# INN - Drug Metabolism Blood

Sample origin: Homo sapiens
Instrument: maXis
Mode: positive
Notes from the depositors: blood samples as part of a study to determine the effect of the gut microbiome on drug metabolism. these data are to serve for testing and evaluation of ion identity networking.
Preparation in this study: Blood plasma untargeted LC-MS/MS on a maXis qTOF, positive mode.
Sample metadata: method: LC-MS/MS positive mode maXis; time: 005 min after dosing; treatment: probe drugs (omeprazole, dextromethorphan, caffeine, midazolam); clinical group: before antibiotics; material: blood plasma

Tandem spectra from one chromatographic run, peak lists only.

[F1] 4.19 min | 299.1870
95.0513 / 75 | 119.0864 / 84 | 121.1084 / 93 | 133.1012 / 98 | 205.0058 / 70 | 231.8279 / 107
233.9031 / 78 | 234.9365 / 84 | 235.8551 / 110 | 243.8819 / 96 | 250.7178 / 84 | 253.1821 / 81
256.9123 / 96 | 293.8621 / 70 | 297.3014 / 75 | 299.1841 / 999

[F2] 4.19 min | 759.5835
170.0602 / 49 | 184.0738 / 999 | 245.0764 / 56 | 250.8813 / 34 | 260.9560 / 40 | 335.0990 / 36
370.0648 / 34 | 416.4024 / 47 | 422.8231 / 70 | 431.1597 / 41 | 464.2220 / 39 | 466.7422 / 36
471.1421 / 56 | 513.7579 / 37 | 516.7139 / 36 | 567.2781 / 37 | 571.6664 / 37 | 575.4968 / 43
584.1701 / 40 | 621.7169 / 41 | 630.5334 / 44 | 654.7873 / 52 | 656.9395 / 39 | 660.5251 / 40
715.9233 / 40 | 717.7300 / 46 | 741.0598 / 36 | 753.8392 / 79

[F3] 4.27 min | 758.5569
81.0720 / 85 | 86.0945 / 62 | 87.1006 / 60 | 104.1032 / 41 | 158.9892 / 96 | 177.1208 / 55
184.0744 / 999 | 185.0782 / 204 | 249.1645 / 50 | 254.2459 / 43 | 306.8225 / 62 | 353.1601 / 57
385.7914 / 57 | 533.7418 / 64 | 542.2838 / 73 | 544.2463 / 44 | 559.2933 / 82 | 570.2744 / 50
589.8387 / 57 | 603.7584 / 75 | 647.3536 / 51 | 659.0347 / 53 | 670.2640 / 64 | 673.3058 / 73
684.5683 / 60 | 703.1400 / 44 | 721.0145 / 59 | 734.9963 / 50

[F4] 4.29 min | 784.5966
86.0940 / 131 | 129.0990 / 114 | 138.0518 / 158 | 184.0731 / 999 | 185.0708 / 90 | 327.1682 / 131
359.2208 / 83 | 420.9121 / 196 | 475.7449 / 110 | 564.2491 / 127 | 597.4932 / 207 | 602.5824 / 100
603.7708 / 96 | 657.1687 / 96 | 671.3547 / 117 | 683.8536 / 107 | 689.5311 / 117 | 697.6777 / 90
705.1409 / 90 | 717.7470 / 96 | 721.4365 / 93 | 721.4868 / 152 | 722.5787 / 103 | 723.2505 / 90
725.5523 / 93 | 777.8668 / 96 | 781.5554 / 172 | 782.5629 / 165

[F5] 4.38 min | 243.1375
173.9788 / 97 | 175.1493 / 69 | 185.0993 / 102 | 215.8901 / 50 | 217.8781 / 58 | 228.8989 / 97
233.8969 / 94 | 243.1384 / 999

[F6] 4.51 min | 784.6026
86.0991 / 64 | 110.0722 / 47 | 118.1345 / 51 | 119.0507 / 44 | 136.0765 / 33 | 179.9115 / 42
183.9933 / 36 | 184.0752 / 999 | 213.0557 / 44 | 307.0943 / 46 | 316.7550 / 35 | 348.1552 / 37
385.2738 / 36 | 408.7418 / 47 | 466.8254 / 37 | 566.9050 / 37 | 619.6523 / 33 | 663.6791 / 33
680.1506 / 43 | 683.8283 / 35 | 700.9577 / 48 | 721.5057 / 50 | 722.4626 / 33 | 741.2009 / 39
763.9072 / 53 | 778.0420 / 48 | 781.5585 / 71 | 784.5941 / 248

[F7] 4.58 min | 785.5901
184.0309 / 53 | 184.0752 / 999 | 185.0762 / 70 | 238.8721 / 45 | 276.1309 / 36 | 340.8582 / 35
369.7050 / 49 | 384.0716 / 48 | 441.2434 / 57 | 457.0688 / 41 | 503.2227 / 35 | 512.7664 / 42
571.2862 / 31 | 575.9415 / 44 | 588.0443 / 41 | 627.0874 / 36 | 691.3186 / 56 | 694.5557 / 35
704.2910 / 53 | 720.9183 / 46 | 722.4527 / 33 | 729.2802 / 42 | 730.4802 / 32 | 745.0820 / 32
781.5564 / 62 | 782.5634 / 60 | 783.5756 / 33 | 785.5837 / 247

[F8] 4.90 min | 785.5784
184.0746 / 999 | 185.0783 / 82 | 781.5583 / 31 | 782.5801 / 46 | 783.5663 / 30 | 785.5863 / 116

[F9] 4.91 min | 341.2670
127.0940 / 130 | 199.0022 / 139 | 274.9185 / 53 | 284.8242 / 100 | 323.2345 / 62 | 327.2849 / 68
341.2656 / 999

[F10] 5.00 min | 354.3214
75.0216 / 118 | 77.0056 / 213 | 82.0253 / 95 | 83.0105 / 118 | 85.0990 / 118 | 89.0406 / 69
111.0645 / 83 | 114.0854 / 78 | 127.0880 / 81 | 131.0895 / 115 | 141.1143 / 115 | 147.0883 / 112
149.0973 / 176 | 163.1132 / 132 | 167.1791 / 92 | 264.1345 / 66 | 284.7578 / 72 | 284.8236 / 104
295.2857 / 132 | 310.8250 / 72 | 311.3574 / 69 | 313.2848 / 124 | 314.2955 / 83 | 315.8199 / 78
321.0775 / 155 | 331.3032 / 999 | 349.8379 / 63 | 351.8427 / 81

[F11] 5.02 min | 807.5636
124.9994 / 47 | 184.0743 / 999 | 185.0765 / 109 | 623.4977 / 50 | 747.4861 / 32 | 807.5673 / 92

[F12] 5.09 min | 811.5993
184.0750 / 999 | 185.0796 / 44 | 808.5802 / 30 | 811.6028 / 195

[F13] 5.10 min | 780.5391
184.0746 / 999 | 185.0781 / 96 | 496.3283 / 32 | 597.4830 / 60 | 598.4896 / 56 | 721.4714 / 61
722.4731 / 41

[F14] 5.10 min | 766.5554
184.0746 / 999 | 185.0845 / 82 | 186.0843 / 55 | 258.0810 / 34 | 261.2279 / 33 | 321.2397 / 51
370.2197 / 49 | 387.0293 / 49 | 407.8939 / 52 | 437.7382 / 37 | 452.2442 / 40 | 502.2868 / 51
503.8235 / 34 | 506.7549 / 39 | 549.0789 / 58 | 577.4767 / 33 | 577.6772 / 34 | 618.1827 / 46
623.4986 / 46 | 624.5325 / 63 | 629.5561 / 64 | 676.2042 / 52 | 682.1556 / 51 | 689.4073 / 36
708.1130 / 39 | 759.5719 / 45 | 763.5997 / 42 | 764.5213 / 108

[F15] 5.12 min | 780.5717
184.0748 / 999 | 185.0806 / 90 | 575.5066 / 32 | 597.4850 / 43 | 721.4952 / 62

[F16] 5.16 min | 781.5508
184.0744 / 999 | 185.0819 / 46 | 721.4791 / 68 | 781.5565 / 59

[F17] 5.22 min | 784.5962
184.0745 / 999 | 185.0773 / 40 | 780.5631 / 32 | 781.5613 / 46 | 782.5683 / 64 | 784.5849 / 320

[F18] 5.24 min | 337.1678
140.9876 / 82 | 153.0196 / 92 | 156.9779 / 62 | 167.0372 / 78 | 170.9945 / 101 | 171.0336 / 59
174.9921 / 54 | 185.0109 / 268 | 189.0089 / 117 | 191.0074 / 77 | 193.0514 / 76 | 195.0696 / 109
197.0107 / 80 | 199.0232 / 87 | 203.0247 / 108 | 211.0272 / 117 | 225.0153 / 59 | 225.0427 / 256
227.0537 / 75 | 229.0345 / 83 | 241.0744 / 84 | 243.0339 / 75 | 262.1113 / 54 | 265.0743 / 57
281.1057 / 56 | 335.1446 / 96 | 335.2271 / 84 | 337.1679 / 999

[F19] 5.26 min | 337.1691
84.9016 / 50 | 139.0061 / 53 | 158.9818 / 46 | 170.9924 / 58 | 181.0130 / 44 | 184.9874 / 78
185.0119 / 67 | 185.0310 / 82 | 186.0081 / 68 | 187.0120 / 42 | 187.0432 / 68 | 189.0072 / 119
197.0126 / 43 | 199.0279 / 111 | 203.0214 / 63 | 209.0818 / 50 | 213.0072 / 51 | 213.0459 / 50
225.0424 / 79 | 239.0596 / 117 | 240.0680 / 51 | 241.0847 / 42 | 247.1077 / 48 | 249.1176 / 44
265.0754 / 55 | 321.3167 / 67 | 335.1537 / 110 | 337.1680 / 999

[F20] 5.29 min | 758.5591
184.0742 / 999 | 185.0769 / 52

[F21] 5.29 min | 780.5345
146.9827 / 42 | 184.0746 / 999 | 185.0771 / 72 | 721.4748 / 72 | 780.5453 / 156

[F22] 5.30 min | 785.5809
184.0744 / 999 | 185.0773 / 33 | 782.5684 / 53 | 785.5853 / 221

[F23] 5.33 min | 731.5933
124.9958 / 104 | 160.9982 / 66 | 179.0544 / 100 | 184.0519 / 74 | 184.0743 / 999 | 184.7957 / 74
185.0791 / 223 | 251.2763 / 57 | 331.8445 / 81 | 337.2333 / 90 | 337.2818 / 233 | 356.2048 / 78
384.1737 / 62 | 392.3048 / 93 | 408.2675 / 102 | 412.6860 / 62 | 439.2088 / 66 | 524.6636 / 69
531.8570 / 83 | 556.2052 / 83 | 556.6488 / 71 | 560.5884 / 59 | 561.4355 / 109 | 587.5398 / 140
593.5408 / 66 | 649.2612 / 78 | 655.7223 / 62 | 676.3915 / 66

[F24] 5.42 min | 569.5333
77.0070 / 13 | 118.0373 / 10 | 121.0978 / 10 | 179.9018 / 10 | 203.1187 / 11 | 214.0418 / 13
282.2961 / 19 | 283.2874 / 10 | 299.2393 / 17 | 311.3059 / 12 | 327.3370 / 11 | 328.1875 / 10
330.1626 / 12 | 331.2556 / 11 | 331.3033 / 27 | 333.2487 / 10 | 337.1687 / 10 | 411.1604 / 15
526.2979 / 13 | 550.7755 / 10 | 551.5228 / 40 | 552.5248 / 31 | 553.4906 / 15 | 566.3792 / 20
566.5642 / 12 | 567.3990 / 32 | 567.4630 / 11 | 569.5327 / 999

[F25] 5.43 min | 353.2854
75.0244 / 86 | 79.0021 / 92 | 83.0863 / 180 | 85.0465 / 100 | 111.1228 / 103 | 113.0792 / 118
124.8868 / 103 | 131.0022 / 103 | 131.0893 / 133 | 147.0919 / 142 | 159.0337 / 103 | 185.0127 / 95
191.0044 / 118 | 199.0306 / 130 | 203.0236 / 92 | 247.2128 / 133 | 249.2679 / 98 | 255.0943 / 165
284.0792 / 92 | 296.2761 / 145 | 303.2698 / 151 | 313.2974 / 198 | 314.2988 / 219 | 331.1834 / 106
331.3074 / 999 | 336.2973 / 106 | 349.1922 / 210 | 351.2588 / 142

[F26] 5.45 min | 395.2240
126.9668 / 163 | 132.1049 / 287 | 158.9976 / 252 | 173.0115 / 435 | 174.9915 / 134 | 181.0502 / 198
184.9879 / 131 | 187.0273 / 235 | 189.0066 / 136 | 199.0301 / 215 | 213.0461 / 230 | 223.1002 / 143
229.0744 / 146 | 283.1253 / 146 | 289.1064 / 136 | 313.1704 / 907 | 315.1675 / 260 | 331.1790 / 999
332.1866 / 356 | 333.1714 / 213 | 349.1887 / 549 | 350.1929 / 129 | 351.1823 / 188 | 367.1979 / 608
368.2205 / 151 | 369.2011 / 146 | 370.1973 / 141 | 372.2023 / 512

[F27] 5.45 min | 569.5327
83.0852 / 67 | 164.9997 / 70 | 172.1147 / 65 | 177.1361 / 58 | 184.8863 / 55 | 239.2413 / 62
249.1997 / 56 | 273.9031 / 62 | 275.2084 / 56 | 282.2826 / 70 | 283.2885 / 69 | 310.2724 / 55
310.3182 / 106 | 313.2938 / 55 | 410.3235 / 70 | 414.1560 / 63 | 433.0641 / 56 | 458.8474 / 60
511.3121 / 90 | 525.3052 / 56 | 527.3080 / 99 | 529.0827 / 62 | 537.3648 / 62 | 538.6903 / 70
539.9894 / 63 | 551.5225 / 107 | 567.4097 / 60 | 569.5335 / 999

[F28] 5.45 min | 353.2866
83.0317 / 136 | 95.0149 / 315 | 117.0713 / 104 | 122.0341 / 110 | 129.0764 / 120 | 147.0858 / 143
151.0348 / 107 | 158.9971 / 91 | 174.9876 / 91 | 181.0856 / 97 | 197.0863 / 101 | 199.0329 / 126
205.0705 / 91 | 207.0647 / 110 | 225.2112 / 114 | 230.0802 / 104 | 244.1998 / 101 | 251.2669 / 104
292.3170 / 159 | 311.9054 / 91 | 313.2943 / 318 | 315.2825 / 117 | 326.8876 / 114 | 329.1921 / 97
331.3047 / 999 | 332.3087 / 117 | 333.1695 / 337 | 349.3134 / 130

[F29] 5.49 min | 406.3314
165.0488 / 66 | 168.9993 / 93 | 179.0178 / 81 | 184.0744 / 98 | 196.1278 / 56 | 217.1344 / 81
237.1003 / 49 | 243.1389 / 125 | 262.2457 / 101 | 315.1348 / 74 | 331.1697 / 39 | 333.2197 / 39
339.2169 / 56 | 349.1994 / 56 | 360.3202 / 160 | 362.3277 / 79 | 404.1824 / 56 | 406.3310 / 999

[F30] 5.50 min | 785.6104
184.0746 / 999 | 185.0781 / 52 | 782.5643 / 57 | 783.5720 / 33

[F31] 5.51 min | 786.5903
184.0745 / 999 | 185.0779 / 57 | 784.5847 / 335 | 786.5958 / 63

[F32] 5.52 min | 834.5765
166.0650 / 31 | 184.0742 / 999 | 185.0752 / 65 | 773.5137 / 73 | 774.5081 / 45 | 830.5724 / 31
832.5816 / 274

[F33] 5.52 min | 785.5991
184.0743 / 999 | 185.0788 / 66 | 782.5700 / 40 | 783.5632 / 36 | 785.5906 / 172

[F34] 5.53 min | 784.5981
184.0748 / 999 | 185.0779 / 60 | 782.5677 / 67

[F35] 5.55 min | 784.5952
184.0745 / 999 | 185.0761 / 69 | 782.5660 / 55 | 784.5863 / 350

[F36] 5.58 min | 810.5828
184.0742 / 999 | 185.0783 / 57 | 807.5763 / 31 | 808.5909 / 30

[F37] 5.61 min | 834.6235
146.9823 / 54 | 184.0751 / 999 | 185.0795 / 85 | 627.5248 / 32 | 649.5161 / 77 | 650.5242 / 38
773.5156 / 56 | 774.5082 / 57 | 831.7493 / 31 | 832.5806 / 266

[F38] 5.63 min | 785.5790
184.0745 / 999 | 185.0769 / 45 | 782.5676 / 95 | 783.5715 / 56 | 785.5851 / 177

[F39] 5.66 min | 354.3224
75.0241 / 54 | 77.0050 / 170 | 85.0468 / 49 | 101.0421 / 71 | 111.0596 / 56 | 113.0814 / 48
117.0713 / 49 | 125.1315 / 49 | 127.0935 / 76 | 129.0728 / 112 | 131.0888 / 122 | 132.0829 / 87
133.0860 / 58 | 147.0811 / 91 | 167.1722 / 51 | 191.1485 / 59 | 198.2253 / 66 | 279.2346 / 48
295.2894 / 105 | 296.2931 / 94 | 313.2905 / 415 | 314.2959 / 135 | 319.2392 / 49 | 331.3030 / 999
332.3073 / 283 | 349.2766 / 64 | 350.3192 / 59 | 354.3238 / 466

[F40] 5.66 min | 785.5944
184.0743 / 999 | 185.0775 / 56 | 782.5663 / 64 | 783.5721 / 35 | 785.5877 / 137

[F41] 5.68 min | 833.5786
184.0744 / 999 | 185.0761 / 61 | 649.5190 / 84 | 650.5260 / 42 | 773.5016 / 73 | 833.5771 / 87

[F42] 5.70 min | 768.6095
104.1101 / 40 | 184.0743 / 999 | 185.0785 / 45 | 196.9934 / 31 | 333.0048 / 37 | 361.2769 / 41
480.3558 / 31 | 575.4902 / 31 | 625.5194 / 77 | 626.5131 / 96 | 765.5676 / 42 | 766.5402 / 67
766.5828 / 79

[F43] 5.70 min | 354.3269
79.0181 / 76 | 95.0134 / 174 | 97.1012 / 49 | 117.0700 / 68 | 123.0809 / 66 | 127.0953 / 121
131.0896 / 127 | 148.0067 / 45 | 189.9638 / 96 | 229.1966 / 57 | 233.9034 / 53 | 244.8717 / 45
245.2311 / 66 | 259.8701 / 55 | 295.2768 / 47 | 296.2842 / 51 | 303.2834 / 64 | 313.2969 / 310
318.6603 / 86 | 321.3234 / 94 | 331.3063 / 999 | 332.3062 / 201 | 349.2375 / 35 | 349.3131 / 47

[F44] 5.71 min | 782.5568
184.0746 / 999 | 185.0765 / 38 | 721.4815 / 32 | 780.5556 / 85 | 782.5637 / 119

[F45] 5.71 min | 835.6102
184.0741 / 999 | 185.0782 / 77 | 284.8145 / 31 | 649.5269 / 83 | 650.5235 / 51 | 773.5132 / 67
832.5851 / 237 | 833.5933 / 143 | 835.5980 / 144

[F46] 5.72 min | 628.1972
178.9590 / 82 | 207.0345 / 147 | 223.0674 / 366 | 225.0483 / 123 | 267.0020 / 225 | 281.0484 / 214
285.0158 / 172 | 297.0740 / 154 | 298.0794 / 118 | 299.0663 / 399 | 311.2583 / 78 | 324.9869 / 105
341.0155 / 161 | 355.0703 / 890 | 356.0680 / 127 | 359.0283 / 198 | 359.0761 / 82 | 360.9942 / 96
371.1039 / 999 | 372.1019 / 379 | 373.0994 / 285 | 401.0040 / 116 | 445.1221 / 259 | 447.1214 / 89
479.3123 / 96 | 625.6387 / 80 | 626.3838 / 91 | 626.4541 / 109

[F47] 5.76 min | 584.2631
286.1320 / 179 | 287.1364 / 37 | 297.1247 / 56 | 299.1405 / 999 | 300.1438 / 195 | 584.2637 / 340

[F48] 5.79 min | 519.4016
95.0904 / 44 | 129.0559 / 38 | 153.0250 / 38 | 167.0544 / 31 | 173.0141 / 44 | 190.9084 / 36
205.1583 / 34 | 239.1644 / 458 | 239.2075 / 34 | 240.1721 / 106 | 249.2579 / 36 | 293.2180 / 36
303.2290 / 112 | 306.2478 / 40 | 319.1861 / 38 | 383.1985 / 35 | 399.1815 / 35 | 441.1167 / 48
461.2078 / 34 | 475.1820 / 32 | 495.1619 / 94 | 504.1234 / 38 | 504.4149 / 32 | 516.3713 / 37
516.4027 / 34 | 517.2774 / 44 | 517.3900 / 84 | 519.4030 / 999

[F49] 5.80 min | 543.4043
162.8996 / 33 | 187.0737 / 36 | 229.1037 / 31 | 245.1523 / 41 | 256.2648 / 92 | 261.1470 / 81
262.1544 / 37 | 265.1549 / 35 | 284.2950 / 37 | 301.0407 / 37 | 311.2954 / 112 | 319.1953 / 31
375.2155 / 39 | 411.2531 / 33 | 455.1371 / 34 | 479.6992 / 38 | 505.3139 / 33 | 511.2238 / 33
519.1285 / 36 | 523.4343 / 44 | 525.3441 / 35 | 529.4269 / 48 | 538.1774 / 39 | 540.4811 / 48
540.5319 / 272 | 541.3813 / 38 | 541.5368 / 134 | 543.3998 / 999

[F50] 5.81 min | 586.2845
286.1335 / 52 | 299.1402 / 999 | 300.1432 / 130 | 584.2632 / 128

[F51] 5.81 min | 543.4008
117.0725 / 47 | 163.1482 / 40 | 231.2659 / 44 | 258.2726 / 49 | 258.8606 / 50 | 261.1421 / 153
272.1681 / 44 | 280.9607 / 41 | 283.2704 / 43 | 287.2015 / 51 | 302.3067 / 41 | 311.2976 / 94
316.1409 / 50 | 325.2157 / 40 | 339.2084 / 53 | 353.1855 / 40 | 358.2616 / 40 | 425.0684 / 47
465.1805 / 43 | 471.2923 / 47 | 486.0206 / 66 | 524.9199 / 50 | 525.3896 / 49 | 540.4167 / 60
540.5367 / 323 | 541.3845 / 60 | 541.5339 / 169 | 543.4037 / 999
